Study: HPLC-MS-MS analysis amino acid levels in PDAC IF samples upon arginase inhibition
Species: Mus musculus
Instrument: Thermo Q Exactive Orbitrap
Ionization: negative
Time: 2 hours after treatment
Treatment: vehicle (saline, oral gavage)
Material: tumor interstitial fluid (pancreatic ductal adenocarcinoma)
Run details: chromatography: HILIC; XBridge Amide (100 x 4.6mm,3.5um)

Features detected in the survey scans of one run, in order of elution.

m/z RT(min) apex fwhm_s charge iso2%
140.998 12.45 1.5e4 44 - -
141.012 12.48 5.5e4 16 - -
89.034 12.48 4.3e4 8 - -
141.037 12.48 1.5e4 15 - -
103.040 12.50 5.8e5 21 - -
119.030 12.50 2.7e4 38 - -
138.035 12.53 2.2e4 27 - -
167.021 12.53 1.8e4 21 - -
253.093 12.53 1.8e4 39 - -
119.017 12.55 7.2e5 15 - -
61.020 12.58 3.3e4 15 - -
158.939 12.58 2.1e4 29 - -
155.008 12.58 1.8e4 8 - -
130.092 12.60 2.3e4 50 - -
96.960 12.60 1.5e4 41 - -
89.037 12.63 3.2e4 14 - -
116.076 12.63 1.5e4 9 - -
125.900 12.65 5.6e4 50 - -
61.990 12.65 1.9e4 21 - -
89.022 12.68 1.5e5 30 - -
89.002 12.68 6.5e4 32 - -
121.014 12.68 2.5e4 41 - -
257.114 12.68 1.5e4 20 - -
98.972 12.70 6.5e5 9 - -
74.025 12.70 5.0e5 20 - -
228.000 12.70 2.4e4 82 - -
296.937 12.70 2.0e4 37 - -
121.082 12.73 1.5e4 57 - -
96.009 12.73 1.5e4 38 - -
119.073 12.76 2.6e4 56 - -
270.935 12.76 2.0e4 43 - -
89.034 12.78 4.8e4 12 - -
88.994 12.78 4.6e4 27 - -
89.056 12.78 3.5e4 12 - -
219.007 12.78 1.9e4 131 - -
141.036 12.78 1.5e4 26 - -
142.999 12.81 8.0e4 40 - -
238.912 12.81 2.3e4 69 - -
154.997 12.81 1.6e4 11 - -
89.027 12.83 1.3e5 14 - -
319.008 12.83 1.5e4 15 - -
119.031 12.86 2.4e4 23 - -
141.024 12.88 2.4e4 24 - -
74.025 12.91 4.7e5 8 - -
89.047 12.91 6.6e4 15 - -
236.916 12.91 2.8e4 50 - -
140.986 12.91 2.8e4 20 - -
116.076 12.91 1.5e4 18 - -
157.062 12.94 1.8e4 41 - -
119.017 12.96 7.2e5 28 - -
325.185 12.96 1.5e4 12 - -
229.012 12.96 1.5e4 18 - -
89.044 12.99 4.8e4 20 - -
61.020 12.99 4.4e4 11 - -
60.020 12.99 3.2e4 23 - -
173.130 12.99 2.1e4 25 - -
185.118 12.99 1.7e4 56 - -
130.093 13.01 2.5e4 102 - -
260.952 13.01 2.0e4 28 - -
323.146 13.01 1.9e4 21 - -
62.985 13.04 1.5e4 17 - -
90.028 13.06 6.5e5 9 - -
119.031 13.09 2.8e4 26 - -
98.967 13.11 5.3e5 107 - -
267.091 13.14 1.6e4 31 - -
89.015 13.16 7.1e4 15 - -
194.956 13.16 2.1e4 137 - -
130.060 13.16 1.6e4 49 - -
167.021 13.16 1.5e4 8 - -
75.009 13.19 3.8e5 187 - -
89.047 13.19 7.8e4 26 - -
140.998 13.19 2.0e4 70 - -
396.984 13.19 1.5e4 23 - -
122.025 13.22 5.7e4 144 - -
61.020 13.22 3.5e4 8 - -
89.086 13.22 1.7e4 63 - -
101.024 13.27 6.5e5 9 - -
96.966 13.27 1.8e4 72 - -
142.999 13.34 5.5e4 6 - -
61.990 13.34 2.3e4 9 - -
257.176 13.34 1.5e4 24 - -
88.994 13.37 5.5e4 15 - -
141.037 13.39 1.8e4 37 - -
130.060 13.42 1.5e4 15 - -
105.960 13.42 1.5e4 49 - -
101.024 13.44 6.6e5 17 - -
142.999 13.44 5.7e4 8 - -
89.037 13.44 5.5e4 21 - -
141.012 13.44 4.1e4 14 - -
89.002 13.47 8.3e4 53 - -
122.025 13.49 5.5e4 26 - -
96.922 13.49 1.5e4 9 - -
103.040 13.52 7.2e5 58 - -
89.048 13.52 8.4e4 20 - -
125.900 13.52 5.1e4 14 - -
89.044 13.52 4.7e4 24 - -
60.020 13.52 4.0e4 23 - -
130.060 13.52 1.7e4 43 - -
137.892 13.52 1.5e4 81 - -
159.965 13.52 1.5e4 21 - -
141.012 13.54 6.7e4 60 - -
62.985 13.54 1.7e4 38 - -
254.960 13.54 1.7e4 35 - -
366.886 13.54 1.6e4 23 - -
119.017 13.57 6.9e5 18 - -
89.056 13.57 5.3e4 18 - -
142.999 13.57 5.1e4 17 - -
243.099 13.57 1.7e4 93 - -
151.051 13.57 1.6e4 41 - -
75.009 13.60 4.3e5 29 - -
312.898 13.60 2.1e4 104 - -
156.030 13.60 1.7e4 31 - -
360.715 13.60 1.5e4 31 - -
141.024 13.62 2.3e4 35 - -
267.091 13.62 1.6e4 23 - -
125.900 13.65 5.1e4 15 - -
114.936 13.65 5.0e4 17 - -
119.031 13.65 3.4e4 40 - -
199.098 13.65 1.6e4 12 - -
170.902 13.65 1.6e4 26 - -
325.185 13.65 1.5e4 21 - -
296.938 13.67 1.5e4 23 - -
89.044 13.72 4.6e4 44 - -
260.953 13.72 1.9e4 57 - -
157.062 13.72 1.6e4 18 - -
174.962 13.72 1.6e4 18 - -
89.055 13.75 5.4e4 9 - -
121.013 13.75 2.5e4 130 - -
114.921 13.77 2.0e4 29 - -
149.025 13.77 1.5e4 44 - -
89.036 13.80 4.4e4 26 - -
119.017 13.82 7.4e5 34 - -
141.012 13.82 5.1e4 29 - -
154.995 13.82 2.5e4 32 - -
270.935 13.85 1.7e4 38 - -
89.015 13.87 5.2e4 12 - -
156.984 13.87 3.3e4 50 - -
156.986 13.93 3.1e4 29 - -
61.020 13.95 3.3e4 8 - -
141.024 13.98 2.2e4 20 - -
199.098 13.98 1.9e4 17 - -
125.900 14.00 5.5e4 14 - -
191.108 14.00 1.5e4 52 - -
114.936 14.05 4.9e4 15 - -
83.051 14.05 1.6e4 12 - -
417.213 14.08 1.6e4 32 - -
182.032 14.08 1.6e4 53 - -
125.900 14.11 6.6e4 11 - -
155.008 14.11 2.1e4 72 - -
122.000 14.11 1.6e4 93 - -
101.024 14.13 7.7e5 24 - -
98.967 14.13 6.3e5 90 - -
114.936 14.13 6.3e4 6 - -
130.060 14.13 2.3e4 52 - -
360.715 14.13 1.9e4 46 - -
184.062 14.13 1.5e4 41 - -
119.000 14.13 1.5e4 84 - -
75.009 14.16 4.7e5 8 - -
73.030 14.16 3.9e5 50 - -
145.070 14.16 1.5e4 66 - -
96.968 14.18 5.0e4 12 - -
101.036 14.18 1.5e4 38 - -
87.009 14.21 6.9e5 79 - -
155.008 14.21 2.0e4 12 - -
362.715 14.21 1.8e4 35 - -
114.936 14.23 5.2e4 15 - -
396.984 14.23 1.6e4 63 - -
366.886 14.23 1.6e4 30 - -
123.020 14.23 1.5e4 40 - -
89.048 14.26 8.5e4 11 - -
141.011 14.26 5.2e4 18 - -
280.236 14.26 1.9e4 29 - -
157.062 14.26 1.8e4 30 - -
135.945 14.28 2.1e4 134 - -
163.040 14.28 1.6e4 15 - -
61.020 14.31 3.9e4 26 - -
89.034 14.33 4.7e4 8 - -
241.217 14.33 1.6e4 15 - -
445.187 14.33 1.5e4 9 - -
140.973 14.36 1.5e4 18 - -
112.999 14.38 1.5e4 18 - -
61.990 14.41 2.2e4 14 - -
130.092 14.44 2.1e4 14 - -
417.214 14.44 1.6e4 17 - -
182.010 14.44 1.6e4 63 - -
60.020 14.46 2.6e4 21 - -
146.054 14.46 1.7e4 21 - -
125.900 14.49 6.8e4 21 - -
89.034 14.49 5.2e4 12 - -
279.000 14.49 1.8e4 40 - -
101.024 14.51 7.3e5 18 - -
75.009 14.51 4.8e5 20 - -
135.030 14.51 2.3e4 15 - -
310.949 14.51 1.5e4 6 - -
159.030 14.51 1.5e4 30 - -
88.994 14.54 5.7e4 9 - -
160.908 14.54 1.9e4 75 - -
114.921 14.54 1.8e4 20 - -
142.999 14.56 3.1e4 14 - -
60.020 14.56 2.9e4 15 - -
119.000 14.56 1.6e4 26 - -
150.056 14.56 1.5e4 58 - -
114.936 14.69 4.6e4 11 - -
119.017 14.71 6.3e5 14 - -
89.044 14.74 3.6e4 9 - -
120.057 14.74 1.5e4 17 - -
89.031 14.84 1.8e4 11 - -
101.024 14.87 7.8e5 21 - -
124.040 14.87 4.4e5 122 - -
89.113 14.89 4.5e4 14 - -
